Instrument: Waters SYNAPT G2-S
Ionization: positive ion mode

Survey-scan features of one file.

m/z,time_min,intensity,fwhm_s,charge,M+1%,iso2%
269.1349,0.38,2.0e3,8,-,-,-
253.1409,0.38,1.8e3,8,-,-,-
726.2508,0.38,1.8e3,13,-,-,-
72.9372,0.38,1.7e3,13,-,-,-
325.1610,0.38,1.7e3,9,-,-,-
784.2592,0.38,1.7e3,8,1,71,61
774.2291,0.38,1.6e3,9,-,-,-
116.9726,0.38,1.5e3,9,-,-,-
163.1120,0.38,1.5e3,7,-,-,-
151.0728,0.38,1.5e3,7,-,-,-
738.7619,0.38,1.5e3,9,-,-,-
838.1921,0.38,1.5e3,5,-,-,-
139.9882,0.38,1.4e3,9,-,-,-
765.7280,0.38,1.4e3,5,2,71,-
328.1327,0.38,1.4e3,10,-,-,-
321.1305,0.38,1.4e3,5,-,-,-
739.5979,0.38,1.2e3,7,-,-,-
244.2635,0.38,1.2e3,9,-,-,-
209.1165,0.38,1.2e3,8,-,-,-
821.2051,0.38,1.2e3,12,-,-,-
610.2423,0.38,1.1e3,9,-,-,-
542.1383,0.38,1.1e3,14,-,-,-
942.4004,0.38,1.1e3,5,-,-,-
739.8834,0.38,1.0e3,14,-,-,-
359.2041,0.38,9.7e2,5,-,-,-
137.9646,0.38,9.3e2,17,-,-,-
331.1673,0.38,9.3e2,6,-,-,-
263.2370,0.38,9.1e2,14,-,-,-
265.2526,0.38,9.1e2,14,-,-,-
409.1241,0.38,8.2e2,10,-,-,-
738.2663,0.40,1.9e6,9,1,44,10
680.1569,0.40,1.1e5,8,1,38,18
315.1928,0.40,9.7e4,8,1,17,3
760.2478,0.40,6.5e4,13,1,45,11
733.3107,0.40,6.3e4,9,1,45,12
754.2400,0.40,6.0e4,9,1,47,18
664.1847,0.40,3.0e4,12,1,41,11
590.2166,0.40,2.9e4,9,1,39,13
735.2579,0.40,2.0e4,8,2,104,-
648.2121,0.40,2.0e4,9,1,38,-
647.2116,0.40,2.0e4,9,-,-,-
245.0783,0.40,1.8e4,7,1,13,-
770.2036,0.40,1.5e4,7,1,55,20
177.0884,0.40,1.4e4,8,1,9,95
255.1127,0.40,1.3e4,7,1,18,-
149.0235,0.40,1.3e4,8,1,9,-
437.1929,0.40,1.3e4,8,1,26,-
1053.2870,0.40,1.2e4,7,1,74,38
816.2084,0.40,1.2e4,8,1,52,47
806.1804,0.40,1.2e4,8,1,49,54
166.0778,0.40,9.8e3,9,1,18,-
801.3730,0.40,9.4e3,8,1,61,17
441.1660,0.40,9.3e3,8,1,40,-
654.2845,0.40,9.2e3,9,1,43,19
377.6196,0.40,8.8e3,12,2,47,-
650.1986,0.40,7.8e3,13,1,35,-
358.9796,0.40,7.8e3,8,1,18,64
547.1828,0.40,7.5e3,7,1,38,-
525.2011,0.40,7.3e3,8,1,36,-
679.1570,0.40,7.2e3,8,-,-,-
347.1824,0.40,5.9e3,8,1,23,-
698.2731,0.40,5.7e3,9,1,52,-
327.0077,0.40,5.7e3,8,-,-,-
307.1326,0.40,5.6e3,12,1,25,-
678.1613,0.40,5.6e3,8,-,-,-
464.1847,0.40,5.6e3,9,1,34,-
776.2221,0.40,5.5e3,10,1,60,31
91.0544,0.40,5.5e3,9,-,-,-
684.1544,0.40,5.3e3,7,1,41,-
754.7353,0.40,4.9e3,8,1,35,-
178.0777,0.40,4.9e3,9,-,-,-
277.0945,0.40,4.8e3,7,-,-,-
271.2627,0.40,4.7e3,8,1,23,-
165.0883,0.40,4.7e3,8,-,-,-
463.3026,0.40,4.6e3,8,-,-,-
207.0988,0.40,4.3e3,8,-,-,-
291.1954,0.40,4.2e3,8,-,-,-
283.1506,0.40,4.2e3,8,-,-,-
219.1744,0.40,4.1e3,10,1,27,-
790.2077,0.40,4.0e3,12,1,58,-
299.2943,0.40,4.0e3,9,1,23,-
572.2061,0.40,3.9e3,9,1,43,-
149.0598,0.40,3.7e3,8,-,-,-
312.3257,0.40,3.6e3,8,-,-,-
310.3104,0.40,3.5e3,8,-,-,-
203.1066,0.40,3.5e3,8,-,-,-
759.3262,0.40,3.5e3,8,1,64,-
360.3233,0.40,3.4e3,9,-,-,-
329.0055,0.40,3.3e3,7,-,-,-
688.1508,0.40,3.3e3,8,-,-,-
332.0922,0.40,3.3e3,9,2,42,-
416.1482,0.40,3.3e3,9,-,-,-
296.0915,0.40,3.1e3,12,1,27,-
716.2837,0.40,3.1e3,9,1,46,-
669.1936,0.40,3.0e3,13,-,-,-
346.1434,0.40,2.8e3,9,-,-,-
299.2186,0.40,2.8e3,7,-,-,-
292.2018,0.40,2.8e3,7,-,-,-
419.2756,0.40,2.7e3,8,-,-,-
335.1252,0.40,2.7e3,14,-,-,-
393.1354,0.40,2.6e3,7,-,-,-
308.2946,0.40,2.6e3,8,-,-,-
1170.4602,0.40,2.6e3,6,1,85,-
377.1635,0.40,2.5e3,8,-,-,-
440.1845,0.40,2.4e3,8,-,-,-
457.1407,0.40,2.4e3,10,-,-,-
316.9294,0.40,2.3e3,8,-,-,-
739.3866,0.40,2.3e3,9,3,93,-
288.2896,0.40,2.3e3,8,-,-,-
760.7475,0.40,2.2e3,13,-,-,-
769.2029,0.40,2.2e3,5,-,-,-
589.1016,0.40,2.2e3,7,-,-,-
500.1693,0.40,2.2e3,10,-,-,-
770.7048,0.40,2.2e3,5,-,-,-
762.2180,0.40,2.0e3,4,2,104,-
219.1166,0.40,2.0e3,10,-,-,-
191.1433,0.40,2.0e3,9,-,-,-
752.2826,0.40,2.0e3,9,1,59,-
199.1305,0.40,1.9e3,6,-,-,-
473.1931,0.40,1.8e3,13,-,-,-
141.0703,0.40,1.8e3,14,-,-,-
129.0697,0.40,1.8e3,9,-,-,-
383.1059,0.40,1.8e3,4,-,-,-
243.1163,0.40,1.7e3,12,-,-,-
379.0375,0.40,1.7e3,9,-,-,-
239.1246,0.40,1.7e3,7,-,-,-
467.0095,0.40,1.7e3,8,-,-,-
727.2681,0.40,1.6e3,10,2,59,-
828.3120,0.40,1.6e3,6,1,54,-
128.0620,0.40,1.5e3,9,-,-,-
295.1906,0.40,1.5e3,8,-,-,-
221.1169,0.40,1.5e3,10,-,-,-
303.0629,0.40,1.5e3,7,-,-,-
277.1226,0.40,1.5e3,9,-,-,-
768.2726,0.40,1.5e3,6,-,-,-
852.1999,0.40,1.5e3,10,-,-,-
269.0992,0.40,1.5e3,5,-,-,-
143.0856,0.40,1.5e3,11,-,-,-
163.0392,0.40,1.4e3,8,-,-,-
249.1842,0.40,1.4e3,7,-,-,-
466.1645,0.40,1.4e3,4,-,-,-
603.4435,0.40,1.4e3,9,-,-,-
325.2000,0.40,1.4e3,7,-,-,-
284.0910,0.40,1.4e3,9,-,-,-
438.1699,0.40,1.4e3,10,-,-,-
589.4284,0.40,1.4e3,8,-,-,-
434.1390,0.40,1.4e3,9,-,-,-
964.2351,0.40,1.4e3,4,-,-,-
739.0243,0.40,1.4e3,9,-,-,-
739.6456,0.40,1.3e3,14,-,-,-
318.9270,0.40,1.3e3,7,-,-,-
429.2398,0.40,1.3e3,10,-,-,-
370.1427,0.40,1.3e3,10,-,-,-
608.2266,0.40,1.3e3,9,-,-,-
814.1755,0.40,1.2e3,8,-,-,-
336.3263,0.40,1.2e3,5,-,-,-
805.1878,0.40,1.2e3,4,-,-,-
739.5725,0.40,1.2e3,7,-,-,-
409.1760,0.40,1.1e3,6,-,-,-
119.0858,0.40,1.1e3,14,-,-,-
739.7432,0.40,1.1e3,9,-,-,-
235.1118,0.40,1.1e3,10,-,-,-
121.0287,0.40,1.1e3,6,-,-,-
171.0808,0.40,1.1e3,12,-,-,-
476.2423,0.40,1.1e3,5,-,-,-
1022.3410,0.40,1.1e3,4,-,-,-
191.0852,0.40,1.1e3,12,-,-,-
345.2024,0.40,1.1e3,8,-,-,-
396.1580,0.40,1.1e3,9,-,-,-
141.9590,0.40,1.0e3,14,-,-,-
1021.3388,0.40,1.0e3,5,-,-,-
591.2704,0.40,9.9e2,7,-,-,-
400.2336,0.40,9.8e2,14,-,-,-
353.1110,0.40,9.5e2,6,-,-,-
569.2869,0.40,9.3e2,8,-,-,-
595.3815,0.40,8.7e2,10,-,-,-
487.3593,0.40,8.3e2,10,-,-,-
181.1012,0.41,3.4e4,9,1,15,-
338.3414,0.41,3.1e4,9,1,25,4
374.1383,0.41,3.1e4,9,1,27,4
672.2946,0.41,1.6e4,9,1,45,15
413.2658,0.41,1.5e4,9,1,23,-
546.2269,0.41,1.3e4,9,1,40,-
452.1488,0.41,1.0e4,9,1,32,-
271.1480,0.41,1.0e4,9,1,24,-
165.0700,0.41,9.3e3,9,-,-,-
566.2524,0.41,8.9e3,9,1,40,-
193.1011,0.41,8.0e3,12,1,18,13
482.1589,0.41,8.0e3,9,1,31,-
564.2373,0.41,7.4e3,9,1,37,-
325.1433,0.41,7.3e3,9,1,23,-
261.1277,0.41,6.9e3,13,1,24,-
440.1488,0.41,5.7e3,9,-,-,-
455.1815,0.41,5.5e3,9,-,-,-
330.1486,0.41,5.1e3,9,1,35,-
531.4065,0.41,5.0e3,9,1,32,-
247.0962,0.41,4.8e3,9,1,19,-
800.2359,0.41,4.7e3,12,1,50,-
484.1737,0.41,4.5e3,9,1,34,-
722.2934,0.41,4.4e3,9,1,28,27
107.0492,0.41,4.3e3,8,-,-,-
217.1024,0.41,3.8e3,13,-,-,-
205.1223,0.41,3.7e3,8,-,-,-
456.1814,0.41,3.6e3,12,1,36,-
746.2476,0.41,3.3e3,9,2,101,-
398.1382,0.41,3.2e3,9,1,34,-
372.1592,0.41,2.8e3,9,1,37,-
762.3446,0.41,2.6e3,8,1,49,-
462.2062,0.41,2.4e3,9,-,-,-
205.1013,0.41,2.3e3,9,-,-,-
530.1958,0.41,2.3e3,9,-,-,-
690.1490,0.41,2.3e3,6,1,41,74
321.3147,0.41,2.2e3,9,-,-,-
545.4014,0.41,2.0e3,8,-,-,-
739.7640,0.41,2.0e3,9,-,-,-
247.1118,0.41,2.0e3,9,-,-,-
206.0448,0.41,2.0e3,9,-,-,-
739.6641,0.41,1.9e3,9,-,-,-
443.2224,0.41,1.9e3,8,-,-,-
153.0699,0.41,1.8e3,9,-,-,-
133.9274,0.41,1.8e3,13,-,-,-
507.3279,0.41,1.8e3,9,-,-,-
554.3961,0.41,1.8e3,5,-,-,-
739.3758,0.41,1.7e3,6,3,125,-
356.1277,0.41,1.7e3,8,-,-,-
282.2787,0.41,1.7e3,9,-,-,-
233.1322,0.41,1.6e3,9,-,-,-
183.0801,0.41,1.5e3,13,-,-,-
397.1789,0.41,1.4e3,9,-,-,-
279.1374,0.41,1.4e3,13,-,-,-
118.0651,0.41,1.3e3,9,-,-,-
152.0621,0.41,1.3e3,10,-,-,-
488.1845,0.41,1.3e3,9,-,-,-
757.7403,0.41,1.3e3,9,-,-,-
464.1481,0.41,1.2e3,12,-,-,-
365.1352,0.41,1.2e3,10,-,-,-
115.0542,0.41,1.2e3,13,-,-,-
293.2075,0.41,1.2e3,13,-,-,-
155.0852,0.41,1.1e3,12,-,-,-
499.1857,0.41,1.1e3,7,-,-,-
772.3836,0.41,1.1e3,8,-,-,-
415.1894,0.41,1.1e3,8,-,-,-
420.1944,0.41,1.0e3,6,-,-,-
229.1017,0.41,1.0e3,9,-,-,-
489.2083,0.41,9.9e2,4,-,-,-
266.0811,0.41,9.8e2,5,-,-,-
163.0543,0.41,9.0e2,9,-,-,-
702.3401,0.41,9.0e2,4,-,-,-
528.2171,0.41,8.9e2,4,-,-,-
259.1123,0.41,8.6e2,8,-,-,-
828.1617,0.41,8.6e2,6,-,-,-
739.8302,0.41,8.5e2,9,-,-,-
195.1165,0.41,7.6e2,13,-,-,-
663.4527,0.43,1.2e4,10,1,41,12
397.3825,0.43,6.1e3,9,1,33,-
722.2737,0.43,5.5e3,10,1,61,21
605.4589,0.43,4.6e3,9,1,38,-
761.3578,0.43,2.9e3,4,-,-,-
454.1679,0.43,2.6e3,9,-,-,-
289.1221,0.43,2.4e3,9,-,-,-
670.1993,0.43,2.3e3,13,1,36,-
395.3668,0.43,2.1e3,9,-,-,-
605.3074,0.43,1.9e3,14,-,-,-
763.2585,0.43,1.7e3,10,-,-,-
636.2736,0.43,1.6e3,8,1,51,-
506.1952,0.43,1.6e3,5,-,-,-
386.1381,0.43,1.6e3,12,-,-,-
297.1483,0.43,1.5e3,9,-,-,-
739.6173,0.43,1.5e3,9,-,-,-
853.3111,0.43,1.3e3,14,-,-,-
738.8082,0.43,1.3e3,12,-,-,-
417.1098,0.43,1.3e3,9,-,-,-
560.1486,0.43,1.2e3,14,-,-,-
105.0700,0.43,9.9e2,11,-,-,-
739.8543,0.43,9.1e2,14,-,-,-
668.1800,0.43,9.1e2,8,-,-,-
367.0865,0.43,9.0e2,13,-,-,-
739.1176,0.43,8.9e2,9,3,130,-
256.2631,0.43,8.4e2,11,-,-,-
694.2127,0.43,7.5e2,13,-,-,-
685.4344,0.45,7.3e3,11,1,54,-
634.8221,0.45,3.3e3,9,2,79,-
401.1438,0.45,2.6e3,15,-,-,-
607.3906,0.45,1.9e3,9,-,-,-
792.2074,0.45,1.8e3,12,1,59,-
648.4605,0.45,1.2e3,22,-,-,-
347.2245,0.45,1.0e3,12,-,-,-
607.3092,0.45,1.0e3,11,-,-,-
342.1491,0.45,9.0e2,9,-,-,-
766.2586,0.45,9.0e2,10,-,-,-
822.4791,0.45,7.8e2,14,-,-,-
701.4086,0.47,2.8e3,15,1,42,-
744.2673,0.47,2.1e3,18,1,52,-
615.3372,0.47,1.8e3,13,-,-,-
523.3782,0.47,1.2e3,9,-,-,-
515.4121,0.48,7.9e4,17,1,31,11
329.2144,0.48,5.9e3,14,1,19,-
537.3631,0.48,4.0e3,11,-,-,-
143.0163,0.48,2.3e3,13,-,-,-
538.5424,0.48,7.1e2,13,-,-,-
537.3944,0.52,7.8e5,16,1,29,8
647.4583,0.52,2.5e3,23,-,-,-
1033.3501,0.52,1.5e3,12,1,71,-
542.3711,0.52,8.9e2,9,2,55,-
741.7585,0.52,7.6e2,13,-,-,-
553.3685,0.54,7.8e4,17,1,31,15
521.4206,0.54,1.4e3,16,-,-,-
535.3807,0.54,1.1e3,9,1,42,-
538.4366,0.54,1.1e3,6,-,-,-
560.4701,0.54,1.1e3,17,1,37,-
755.7560,0.54,9.1e2,17,-,-,-
556.4389,0.54,8.7e2,13,-,-,-
534.3844,0.54,8.0e2,6,2,66,-
537.9882,0.54,7.1e2,5,-,-,-
538.0877,0.54,6.3e2,7,-,-,-
597.3485,0.54,4.3e2,7,-,-,-
538.1595,0.54,4.2e2,11,-,-,-
639.4939,0.54,3.9e2,7,-,-,-
385.1729,0.55,4.2e3,18,1,23,-
744.7674,0.55,1.6e3,14,2,68,-
551.4094,0.55,1.2e3,13,-,-,-
575.3912,0.55,1.1e3,13,1,53,-
538.4598,0.55,1.1e3,9,-,-,-
537.4387,0.55,8.4e2,6,-,-,-
538.5234,0.55,8.1e2,9,-,-,-
216.9844,0.55,6.6e2,6,-,-,-
594.4148,0.55,4.9e2,13,-,-,-
617.3376,0.55,4.5e2,9,-,-,-
538.1430,0.55,3.6e2,8,-,-,-
599.3641,0.57,2.4e3,15,1,35,-
595.3525,0.57,1.1e3,16,-,-,-
538.4528,0.57,1.0e3,6,-,-,-
539.3528,0.57,5.7e2,7,-,-,-
537.8467,0.57,5.2e2,7,-,-,-
766.2501,0.57,4.6e2,6,-,-,-
752.7539,0.57,3.8e2,10,-,-,-
583.3862,0.57,3.5e2,13,-,-,-
537.7666,0.57,3.1e2,8,-,-,-
538.0644,0.57,3.0e2,8,-,-,-
541.3986,0.59,1.6e3,17,-,-,-
538.1293,0.59,5.4e2,11,2,75,-
537.9089,0.59,4.8e2,5,-,-,-
193.0900,0.59,3.8e2,7,-,-,-
569.3648,0.60,2.4e3,25,1,41,-
403.1826,0.60,5.5e2,9,-,-,-
538.4747,0.60,5.1e2,8,-,-,-
606.3166,0.60,4.5e2,7,-,-,-
223.2058,0.60,4.0e2,23,-,-,-
565.4255,0.62,7.2e2,19,1,36,-
538.2924,0.64,8.4e2,6,3,48,-
538.5882,0.64,7.5e2,5,-,-,-
550.6287,0.64,4.3e2,22,-,-,-
417.1891,0.64,3.5e2,9,-,-,-
220.9330,0.67,7.3e2,23,-,-,-
537.8046,0.67,3.1e2,16,-,-,-
251.1243,0.69,2.6e2,7,-,-,-
643.5254,0.71,4.0e2,6,-,-,-
239.0892,0.71,3.2e2,22,-,-,-
277.0779,0.72,3.8e2,20,-,-,-
428.7323,0.72,2.6e2,7,-,-,-
237.1473,0.72,2.5e2,10,-,-,-
164.9312,0.76,3.4e2,8,-,-,-
140.0825,0.76,3.0e2,10,-,-,-
129.9789,0.76,2.5e2,12,-,-,-
420.8850,0.76,2.5e2,10,-,-,-
291.1956,0.76,2.0e2,11,-,-,-
237.2210,0.79,3.3e2,18,-,-,-
664.4617,0.79,3.3e2,8,-,-,-
496.2576,0.83,3.4e2,8,-,-,-
273.1658,0.85,2.0e2,10,-,-,-
294.8761,0.86,3.8e2,19,-,-,-
356.2856,0.86,2.2e2,11,-,-,-
242.9240,0.88,3.2e2,11,-,-,-
183.1941,0.88,2.0e2,7,-,-,-
310.2358,0.90,2.2e2,10,-,-,-
